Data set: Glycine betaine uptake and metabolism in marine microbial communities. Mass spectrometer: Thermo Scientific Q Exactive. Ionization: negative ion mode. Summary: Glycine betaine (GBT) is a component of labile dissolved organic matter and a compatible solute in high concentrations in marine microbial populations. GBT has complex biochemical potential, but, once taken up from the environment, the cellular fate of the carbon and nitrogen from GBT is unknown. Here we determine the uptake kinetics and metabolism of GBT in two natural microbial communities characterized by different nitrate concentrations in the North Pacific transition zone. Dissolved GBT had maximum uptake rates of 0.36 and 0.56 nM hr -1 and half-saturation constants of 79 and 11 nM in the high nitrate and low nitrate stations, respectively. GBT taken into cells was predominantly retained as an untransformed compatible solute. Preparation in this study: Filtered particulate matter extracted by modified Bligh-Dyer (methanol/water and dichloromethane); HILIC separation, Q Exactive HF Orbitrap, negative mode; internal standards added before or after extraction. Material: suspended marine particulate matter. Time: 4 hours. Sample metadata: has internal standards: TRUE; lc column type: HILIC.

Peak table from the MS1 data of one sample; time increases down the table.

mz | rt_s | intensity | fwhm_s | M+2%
189.078 | 460 | 1.7e5 | 7 | -
96.008 | 460 | 1.5e5 | 8 | -
76.969 | 460 | 1.4e5 | 30 | -
96.056 | 460 | 1.4e5 | 10 | -
72.008 | 460 | 1.3e5 | 8 | -
119.060 | 460 | 1.1e5 | 9 | -
115.039 | 460 | 7.8e4 | 8 | -
131.035 | 461 | 5.1e5 | 6 | -
120.056 | 461 | 4.9e5 | 8 | -
157.051 | 461 | 3.6e5 | 7 | -
130.040 | 461 | 3.2e5 | 12 | -
177.077 | 461 | 1.7e5 | 7 | -
165.078 | 461 | 1.3e5 | 6 | -
235.911 | 462 | 1.9e5 | 11 | -
233.913 | 462 | 1.7e5 | 4 | -
228.026 | 464 | 1.9e5 | 53 | -
138.019 | 464 | 1.5e5 | 27 | -
394.818 | 464 | 1.3e5 | 5 | -
193.050 | 465 | 1.2e5 | 5 | -
226.761 | 465 | 9.5e4 | 12 | -
306.678 | 465 | 3.0e5 | 61 | -
60.974 | 465 | 1.5e5 | 6 | -
103.998 | 465 | 1.3e5 | 14 | -
75.993 | 466 | 1.4e5 | 5 | -
169.849 | 467 | 4.9e5 | 55 | -
392.820 | 467 | 3.2e5 | 25 | -
283.130 | 467 | 3.0e5 | 18 | -
300.684 | 468 | 2.5e5 | 15 | -
78.912 | 469 | 2.7e5 | 13 | -
132.056 | 470 | 4.8e5 | 4 | -
78.923 | 470 | 2.6e5 | 6 | -
364.649 | 470 | 2.1e5 | 21 | -
278.716 | 470 | 1.1e5 | 8 | -
167.851 | 471 | 3.9e5 | 58 | -
299.685 | 471 | 3.6e5 | 53 | -
284.733 | 471 | 1.5e5 | 28 | -
308.676 | 471 | 1.4e5 | 9 | -
92.049 | 471 | 1.1e5 | 10 | -
60.979 | 472 | 2.3e5 | 29 | -
223.894 | 472 | 1.5e5 | 16 | -
